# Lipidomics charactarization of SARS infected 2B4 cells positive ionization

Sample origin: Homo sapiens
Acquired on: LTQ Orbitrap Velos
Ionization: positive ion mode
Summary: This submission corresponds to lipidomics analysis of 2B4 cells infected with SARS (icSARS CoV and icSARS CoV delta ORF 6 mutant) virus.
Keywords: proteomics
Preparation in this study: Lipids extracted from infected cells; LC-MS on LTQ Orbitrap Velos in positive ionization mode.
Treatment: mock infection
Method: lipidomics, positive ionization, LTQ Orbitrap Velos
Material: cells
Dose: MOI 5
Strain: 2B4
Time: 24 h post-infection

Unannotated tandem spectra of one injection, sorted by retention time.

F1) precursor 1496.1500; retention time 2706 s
(733.8251,5); (734.6227,55); (735.6136,89); (736.6427,52); (748.6194,14); (749.6213,16); (750.6691,7); (760.6300,60); (761.6395,100); (762.6426,61); (774.6263,7); (775.6311,13); (776.6440,9); (918.7711,4); (919.6750,4); (944.7391,6); (945.7825,6); (1437.2075,17)

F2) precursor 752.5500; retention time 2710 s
(359.2493,8); (360.2651,14); (361.2643,12); (362.2791,3); (363.2785,19); (364.2738,18); (365.2636,24); (366.2559,13); (387.3012,5); (388.3145,10); (389.3032,8); (390.2858,66); (391.2892,13); (392.2999,38); (393.2951,50); (394.3036,30); (611.5792,100); (612.2513,3); (734.5804,33)

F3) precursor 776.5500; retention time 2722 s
(184.0265,35); (185.0472,9); (359.2531,6); (364.2372,17); (387.2880,37); (390.2773,100); (413.3116,9); (416.2905,9); (418.3207,24); (591.5657,4); (635.5848,9); (758.6024,20)

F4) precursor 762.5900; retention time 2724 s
(124.9994,4); (184.0726,100); (185.0762,24); (186.0769,10)

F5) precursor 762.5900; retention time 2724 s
(184.0502,100); (185.0488,28); (186.0468,10); (378.2856,7)

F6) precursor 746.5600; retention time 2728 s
(184.0364,23); (603.6002,9); (604.6307,14); (605.5797,100); (606.2703,3)

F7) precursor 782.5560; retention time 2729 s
(184.0499,100); (599.5346,13); (641.5832,6); (723.5394,67)

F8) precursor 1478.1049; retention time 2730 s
(692.6495,15); (717.8264,6); (718.6276,100); (719.5607,3); (732.6924,14); (734.6975,8); (744.6567,14); (746.6955,4); (758.7034,4); (760.6350,82); (761.8628,5); (762.7811,4); (774.6200,15); (786.6519,12); (800.6825,4); (901.7910,5); (917.7731,3); (943.6819,13); (1419.1237,11)

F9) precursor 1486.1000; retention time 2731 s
(627.7206,11); (692.6253,57); (704.7924,22); (705.8400,9); (706.6711,20); (716.5803,13); (718.5869,83); (719.6508,18); (732.7968,12); (735.3793,15); (742.7162,15); (744.5835,10); (758.6342,14); (766.5633,15); (767.5917,27); (768.6051,100); (770.6115,42); (782.7716,34); (794.4336,15); (796.8651,40); (965.6045,12); (1427.2357,21)

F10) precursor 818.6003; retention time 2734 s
(184.0001,100); (508.4255,3); (550.3593,14); (633.6400,13); (677.5823,24); (758.5792,5); (759.6534,8)

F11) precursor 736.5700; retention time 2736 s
(184.0726,100); (185.0763,27); (186.0768,11)

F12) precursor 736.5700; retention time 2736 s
(184.0147,100); (185.0127,30); (186.0176,13); (378.2992,4)

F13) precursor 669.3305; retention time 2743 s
(277.2219,10); (295.2545,97); (339.9775,29); (613.4702,12); (650.8688,3); (652.2574,100)

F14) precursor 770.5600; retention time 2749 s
(184.0335,19); (627.6221,8); (628.6259,23); (629.5757,100)

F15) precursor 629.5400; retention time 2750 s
(203.1289,4); (204.1229,3); (269.1978,4); (270.2025,6); (341.2986,70); (342.2868,100); (343.2976,51)

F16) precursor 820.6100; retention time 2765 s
(184.0083,100); (184.9957,11); (550.3019,4); (551.3605,7); (554.3433,4); (679.5864,38)

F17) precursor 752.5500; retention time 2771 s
(360.2705,5); (361.2703,4); (363.2889,29); (364.2622,22); (365.2717,9); (366.2684,4); (388.3108,4); (389.3382,11); (390.2882,100); (391.2867,7); (392.2934,15); (393.2932,15); (394.3027,9); (611.5726,65); (734.6076,24)

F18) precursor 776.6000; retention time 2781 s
(184.0434,100); (185.0259,27); (186.0327,9); (385.2726,3); (387.2932,10); (390.2874,29); (392.3039,8); (758.6094,7)

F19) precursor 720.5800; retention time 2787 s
(184.0296,100); (185.0224,21); (186.0427,8); (479.3410,3); (480.3668,4); (579.5659,19)

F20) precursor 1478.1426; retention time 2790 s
(718.6122,91); (732.6277,14); (733.6006,3); (734.6315,21); (744.6263,22); (748.7142,3); (758.6318,4); (760.6269,100); (774.6237,16); (901.6384,5); (943.6619,9); (1419.1616,6)

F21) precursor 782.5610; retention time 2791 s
(184.0443,83); (599.5479,15); (627.5726,100); (628.2285,3); (641.6065,9); (722.7385,3); (723.5497,78)

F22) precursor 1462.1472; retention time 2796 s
(718.6513,100); (732.6631,14); (744.6528,100); (745.3438,4); (758.6870,14); (901.7048,6); (927.7340,8); (1403.2700,6)

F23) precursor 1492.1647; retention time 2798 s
(718.6331,86); (732.6348,20); (744.6411,36); (745.6281,10); (746.6429,18); (747.6674,12); (748.6576,38); (758.6420,6); (760.6720,14); (762.6688,5); (774.6451,100); (788.6718,15); (901.6805,4); (957.8058,9); (1433.2163,10)

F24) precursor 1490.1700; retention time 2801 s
(718.6157,4); (719.6161,5); (720.7148,3); (744.6761,82); (745.6716,84); (746.6832,100); (758.6743,13); (759.6953,11); (760.6726,15); (770.7358,4); (771.7312,7); (772.7743,8); (927.7645,7); (928.8108,7); (929.7646,6); (1431.1660,7)

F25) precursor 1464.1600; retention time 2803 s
(718.6198,71); (719.6205,62); (720.6161,38); (732.6243,12); (733.6418,8); (734.7617,6); (744.6548,49); (745.6443,70); (746.6394,100); (747.2496,3); (758.7068,6); (759.6776,9); (760.6476,12); (901.7251,5); (902.7059,5); (903.6669,3); (928.7606,4); (929.7485,6); (1405.1532,11)

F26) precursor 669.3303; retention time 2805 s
(277.2361,10); (295.2599,90); (340.0005,31); (557.5078,3); (613.4801,42); (651.6566,15); (652.3392,100)

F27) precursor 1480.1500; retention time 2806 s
(706.5886,8); (718.6250,49); (719.6366,88); (720.6287,52); (732.6438,9); (733.6862,12); (734.6459,30); (735.6147,17); (736.6172,8); (744.6876,11); (745.6451,19); (746.6443,32); (748.6698,7); (760.6447,74); (761.6481,100); (762.6289,59); (774.6418,18); (775.7388,11); (776.7311,8); (944.7939,8); (945.7937,6); (1421.2837,13)

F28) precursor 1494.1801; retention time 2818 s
(718.6306,32); (719.6415,53); (720.6372,43); (732.6685,9); (733.6505,14); (734.6338,68); (744.6566,10); (745.6598,23); (746.6581,100); (747.6582,75); (748.6514,92); (749.6324,26); (750.6587,13); (760.6201,79); (761.6749,20); (762.7401,15); (774.6448,55); (775.6453,68); (776.6577,39); (788.7343,8); (789.6621,10); (1435.1677,23)

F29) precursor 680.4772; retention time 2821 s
(183.9474,7); (185.0054,4); (324.1704,10); (394.3123,4); (535.6582,6); (557.6129,11); (568.4806,15); (623.4594,20); (624.4404,100); (625.4067,6); (645.2263,6); (662.5578,21); (663.3754,26); (664.9693,4)

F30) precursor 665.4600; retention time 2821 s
(439.2029,4); (440.2058,12); (441.2076,13); (495.2610,13); (496.2672,74); (497.2700,100); (552.3287,25); (553.3326,67); (609.3947,15)

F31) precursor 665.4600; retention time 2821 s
(552.3993,7); (553.3749,13); (608.5404,27); (609.4285,100); (610.1502,5)

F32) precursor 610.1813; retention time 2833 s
(91.0572,4); (149.0443,14); (167.0548,5); (221.0835,26); (239.0938,15); (281.0501,13); (285.0085,38); (299.0606,21); (344.9749,5); (355.0685,100); (400.9831,10); (415.0344,7); (418.9934,7); (440.2050,5); (441.2081,6); (496.2670,10); (497.2703,23); (498.2726,5); (553.3337,4)

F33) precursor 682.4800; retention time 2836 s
(146.9501,5); (264.2575,100); (266.3203,15); (283.2612,7); (311.2224,13); (333.6958,10); (339.8041,7); (345.3142,36); (399.4434,8); (409.3816,7); (504.6764,7); (520.6528,29); (535.5657,9); (536.6520,89); (558.5366,32); (595.0408,6); (625.6269,8); (626.5726,40); (664.6949,50); (665.5308,97); (673.5377,11); (674.2474,14)

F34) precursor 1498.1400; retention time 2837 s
(718.6534,38); (732.7781,46); (734.7209,31); (735.6642,38); (736.6018,27); (748.6553,62); (749.5942,53); (750.6663,66); (751.6125,34); (761.9235,35); (762.7516,37); (763.6984,29); (764.8450,31); (766.6925,54); (776.7480,27); (778.6547,24); (780.7435,100); (792.2877,34); (794.7225,34); (795.7138,27); (808.7590,33); (1439.3093,25)

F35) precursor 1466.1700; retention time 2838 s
(706.5746,4); (718.6091,16); (719.6469,25); (720.6334,88); (721.6240,11); (722.6623,5); (732.6221,4); (733.6738,4); (734.6414,13); (745.6713,8); (746.6592,100); (747.6625,45); (748.7137,28); (760.6542,20); (761.6885,7); (903.7936,8); (929.7673,7); (1407.1714,10)

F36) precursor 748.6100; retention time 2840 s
(184.0239,100); (185.0332,24); (186.0237,10); (364.2350,13); (385.2626,4)

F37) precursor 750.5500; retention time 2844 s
(184.0172,43); (185.0358,16); (186.0227,10); (359.2602,18); (361.2658,23); (364.2492,100); (365.2136,6); (387.2872,49); (390.2684,80); (392.2847,61); (609.5427,13); (732.5669,39)

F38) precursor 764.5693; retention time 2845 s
(184.0083,27); (185.0123,7); (186.0358,6); (378.2737,100); (387.2912,41); (392.2681,14); (404.3386,11); (406.3201,9); (579.6254,5); (623.5490,41); (663.5704,7); (746.5999,20)

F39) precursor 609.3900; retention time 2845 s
(384.1413,4); (385.1442,3); (439.2021,4); (440.2048,20); (441.2075,26); (495.2633,7); (496.2672,47); (497.2698,100); (552.3295,5); (553.3329,16)

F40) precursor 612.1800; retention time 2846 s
(91.0571,7); (149.0442,20); (167.0552,7); (221.0834,28); (222.0842,7); (223.0797,13); (239.0939,15); (241.0907,7); (281.0501,12); (283.0468,10); (285.0083,30); (286.0089,13); (287.0052,25); (299.0603,15); (300.0607,7); (301.0572,13); (355.0683,64); (356.0687,39); (357.0658,100); (402.9808,13); (417.0327,8); (420.9930,9)

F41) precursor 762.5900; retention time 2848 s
(184.0181,100); (185.0020,28); (186.0074,11); (378.2792,4)

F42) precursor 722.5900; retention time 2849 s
(184.0727,100); (185.0763,26); (186.0771,13)

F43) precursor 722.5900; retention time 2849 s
(184.0082,100); (185.0218,32); (186.0299,14); (364.2463,6); (663.4910,42)

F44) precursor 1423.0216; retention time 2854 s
(678.6681,6); (696.4506,8); (703.0498,17); (703.7822,42); (704.5294,17); (705.6477,48); (717.7554,17); (718.6822,91); (719.6915,26); (720.7590,100); (721.4291,7); (733.6377,7); (744.6464,18); (745.7638,9); (746.6195,10); (761.6158,16); (888.8989,7); (901.6781,37); (903.5646,56); (929.9492,7); (1364.0601,8); (1364.8757,6)

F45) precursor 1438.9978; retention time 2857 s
(692.6614,4); (693.8280,9); (718.0004,3); (718.6537,54); (719.6665,40); (720.6678,100); (721.7382,93); (732.6903,9); (733.6748,12); (734.7838,12); (735.7126,11); (746.8325,5); (747.6995,7); (843.3510,4); (901.6562,4); (902.7686,7); (1380.4019,7)

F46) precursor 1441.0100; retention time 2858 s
(719.6991,4); (720.6335,99); (721.6102,100); (722.7161,7); (723.7951,3); (734.7491,15); (735.6670,10); (903.8115,5); (904.8038,8); (1382.2473,5)

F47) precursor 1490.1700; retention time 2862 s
(718.6373,9); (720.6074,11); (744.6202,58); (745.6232,4); (746.6367,100); (758.6207,12); (760.7090,13); (770.6832,6); (772.7422,17); (927.7433,6); (929.7985,5); (1431.1224,6)

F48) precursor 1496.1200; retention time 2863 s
(720.7016,10); (721.6498,35); (722.7458,22); (734.6241,17); (735.6445,22); (736.6068,18); (746.6501,29); (747.7662,78); (748.7344,100); (749.6605,60); (750.7361,25); (760.6927,20); (761.7095,39); (762.6712,19); (763.7554,12); (774.7568,14); (775.6620,28); (776.7245,12); (789.7819,7); (931.7251,9); (932.8212,8); (1437.2229,13)

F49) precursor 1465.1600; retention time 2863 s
(718.6595,54); (719.6165,56); (720.6218,43); (721.6327,37); (732.5262,10); (733.6559,10); (734.6489,4); (735.7114,5); (744.6431,31); (745.6279,35); (746.6481,96); (747.6408,100); (748.6389,4); (758.7343,5); (759.6801,5); (760.6951,13); (761.7249,12); (901.6519,6); (902.7327,8); (928.7079,4); (930.7469,4); (1406.1483,12)

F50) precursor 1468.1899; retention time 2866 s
(720.6613,62); (721.6385,96); (722.6534,45); (734.6489,13); (735.7307,15); (736.7182,11); (746.7149,61); (747.6769,100); (748.6683,65); (760.6801,8); (761.7014,13); (762.7004,10); (904.7426,5); (929.8304,3); (930.8063,7); (931.8035,5); (1409.2870,13)

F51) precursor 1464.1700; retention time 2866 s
(718.6152,52); (719.5992,6); (720.6260,52); (732.6341,11); (734.6466,4); (744.6002,37); (745.6744,3); (746.6571,100); (747.4462,5); (758.6989,7); (760.7369,12); (901.6405,7); (927.7412,6); (929.6937,5); (1405.2611,8)

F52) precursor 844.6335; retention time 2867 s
(182.1725,100); (184.0866,3); (659.6447,29); (784.6104,11); (785.5962,20); (786.7236,4); (826.5748,4)

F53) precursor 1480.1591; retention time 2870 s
(719.6953,6); (720.6312,100); (721.6560,4); (733.7436,4); (734.6278,31); (746.6310,33); (747.7543,7); (748.7408,6); (760.6329,76); (761.6404,4); (762.6604,3); (774.6587,14); (903.7433,3); (943.6960,8); (1421.2220,8)

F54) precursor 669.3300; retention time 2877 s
(277.2505,9); (295.2344,94); (339.9826,26); (557.4603,6); (611.3798,4); (612.4531,11); (613.4733,62); (651.0143,4); (652.2676,100)

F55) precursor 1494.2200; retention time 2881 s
(720.6516,17); (721.6495,8); (722.6223,4); (734.6334,14); (746.6519,62); (747.6763,100); (748.6515,62); (760.6545,22); (761.6650,17); (762.6500,11); (772.6901,5); (773.6604,9); (774.6581,17); (788.7584,3); (929.7135,4); (930.7462,8); (931.7239,8); (1435.1780,10)

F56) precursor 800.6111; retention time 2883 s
(184.0114,100); (185.0103,3); (658.5878,6); (659.5912,5); (664.5073,3); (676.5857,4); (756.5570,31); (757.5554,29)

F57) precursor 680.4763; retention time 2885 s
(293.3503,3); (323.3305,8); (341.3204,13); (342.3978,11); (425.7518,7); (426.7599,5); (506.4644,3); (524.6537,8); (529.5408,6); (537.4356,5); (547.2983,4); (551.6501,5); (561.7037,9); (568.4493,11); (606.6307,8); (608.4906,5); (624.3055,35); (626.1027,5); (631.9045,6); (662.5612,100); (663.5881,76)

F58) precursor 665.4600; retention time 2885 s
(440.2047,13); (441.2081,11); (495.2625,14); (496.2671,70); (497.2700,100); (552.3291,24); (553.3326,59); (609.3946,14)

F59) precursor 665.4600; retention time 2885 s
(552.3720,6); (553.3830,13); (608.4916,22); (609.4159,100); (610.1337,4)

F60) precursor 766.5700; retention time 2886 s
(184.0206,52); (378.2638,4); (526.3613,5); (625.5671,100); (707.5564,18); (723.5229,3)
